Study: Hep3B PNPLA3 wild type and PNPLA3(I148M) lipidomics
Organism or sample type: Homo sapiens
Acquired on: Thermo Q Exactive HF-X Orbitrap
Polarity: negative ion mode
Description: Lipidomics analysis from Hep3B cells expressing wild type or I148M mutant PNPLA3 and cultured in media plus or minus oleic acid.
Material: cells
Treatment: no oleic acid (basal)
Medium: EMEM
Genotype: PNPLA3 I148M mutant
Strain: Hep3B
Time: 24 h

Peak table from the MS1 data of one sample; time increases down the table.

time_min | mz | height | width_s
17.09 | 766.6178 | 2.2e5 | 6
17.09 | 954.6973 | 1.5e5 | 16
17.09 | 214.3742 | 1.4e5 | 9
17.09 | 234.9292 | 9.0e4 | 23
17.09 | 894.6612 | 8.3e4 | 13
17.09 | 771.6400 | 7.3e4 | 8
17.09 | 795.6353 | 6.2e4 | 26
17.09 | 1479.8919 | 6.0e4 | 7
17.09 | 1022.6849 | 5.5e4 | 11
17.09 | 816.6091 | 5.2e4 | 17
17.09 | 235.9316 | 4.7e4 | 4
17.09 | 826.6859 | 4.6e4 | 11
17.09 | 988.7027 | 4.5e4 | 13
17.11 | 698.6312 | 1.7e5 | 6
17.11 | 778.6117 | 1.4e5 | 5
17.11 | 778.6558 | 1.0e5 | 4
17.11 | 1340.2397 | 7.0e4 | 4
17.11 | 468.8965 | 4.4e4 | 13
17.11 | 362.8754 | 4.3e4 | 9
17.11 | 271.2280 | 4.0e4 | 10
17.12 | 692.9641 | 5.7e4 | 5
17.12 | 882.7043 | 4.6e4 | 7
17.12 | 1097.8599 | 4.2e4 | 32
17.14 | 846.6800 | 2.8e5 | 7
17.14 | 953.6943 | 2.4e5 | 15
17.14 | 1009.7482 | 1.4e5 | 10
17.14 | 921.6795 | 6.5e4 | 13
17.14 | 984.7366 | 6.4e4 | 9
17.14 | 742.6322 | 5.5e4 | 108
17.14 | 870.6186 | 5.4e4 | 5
17.14 | 1089.6688 | 4.4e4 | 13
17.15 | 843.5932 | 1.4e5 | 43
17.15 | 1224.8203 | 1.4e5 | 6
17.15 | 1021.6825 | 7.9e4 | 16
17.15 | 275.0764 | 4.9e4 | 62
17.17 | 719.5869 | 9.6e4 | 13
17.17 | 838.6345 | 5.3e4 | 5
17.17 | 782.6107 | 5.1e4 | 40
17.17 | 348.9541 | 4.7e4 | 9
17.20 | 763.6049 | 8.7e4 | 6
17.20 | 884.7198 | 7.4e4 | 4
17.20 | 848.6953 | 5.0e4 | 9
17.21 | 696.6072 | 1.0e5 | 6
17.21 | 781.6080 | 7.9e4 | 23
17.23 | 697.6107 | 8.3e4 | 4
17.23 | 821.6492 | 7.4e4 | 22
17.23 | 723.6258 | 7.2e4 | 5
17.23 | 715.6137 | 7.1e4 | 73
17.23 | 982.6731 | 5.7e4 | 12
17.24 | 668.6206 | 3.5e5 | 5
17.24 | 736.6095 | 2.8e5 | 5
17.24 | 736.6464 | 9.2e4 | 5
17.24 | 804.6324 | 7.2e4 | 6
17.24 | 690.6410 | 6.1e4 | 5
17.24 | 660.6308 | 4.3e4 | 4
17.26 | 650.5174 | 5.5e4 | 33
17.26 | 1126.6290 | 4.5e4 | 7
17.26 | 686.5089 | 4.1e4 | 41
17.27 | 986.6078 | 6.5e4 | 7
17.27 | 1011.6420 | 5.6e4 | 14
17.27 | 898.6843 | 4.0e4 | 21
17.29 | 915.6895 | 3.3e5 | 19
17.29 | 872.6387 | 2.5e5 | 21
17.29 | 918.6189 | 2.4e5 | 6
17.29 | 1063.6543 | 2.1e5 | 17
17.29 | 747.6166 | 1.9e5 | 74
17.29 | 1057.6370 | 8.6e4 | 15
17.29 | 956.6576 | 5.8e4 | 16
17.29 | 1199.6291 | 5.4e4 | 19
17.29 | 867.0824 | 5.0e4 | 14
17.29 | 852.3954 | 4.7e4 | 15
17.29 | 962.6854 | 4.5e4 | 21
17.30 | 800.6743 | 2.7e5 | 13
17.30 | 820.6458 | 1.4e5 | 19
17.30 | 695.6383 | 1.2e5 | 5
17.30 | 990.6535 | 1.1e5 | 12
17.30 | 778.6384 | 7.1e4 | 13
17.30 | 710.6502 | 7.1e4 | 15
17.30 | 911.7052 | 7.1e4 | 12
17.30 | 917.6505 | 6.9e4 | 13
17.30 | 945.7280 | 6.1e4 | 13
17.30 | 713.5380 | 5.9e4 | 28
17.30 | 294.1794 | 5.2e4 | 33
17.32 | 943.6529 | 8.2e4 | 14
17.32 | 922.6909 | 6.3e4 | 19
17.32 | 896.7206 | 4.6e4 | 4
17.32 | 897.7229 | 4.3e4 | 4
17.32 | 979.6939 | 4.3e4 | 9
17.32 | 1742.3705 | 3.9e4 | 5
17.33 | 849.6623 | 1.2e5 | 15
17.33 | 964.7025 | 1.2e5 | 17
17.33 | 1125.8497 | 1.0e5 | 7
17.33 | 1001.8425 | 9.9e4 | 5
17.33 | 685.5061 | 8.3e4 | 35
17.33 | 1125.6231 | 5.6e4 | 17
17.33 | 788.6178 | 5.5e4 | 9
17.33 | 658.4781 | 4.8e4 | 14
17.33 | 1041.6600 | 4.7e4 | 17
17.33 | 236.1052 | 4.7e4 | 25
17.33 | 966.7070 | 4.6e4 | 10
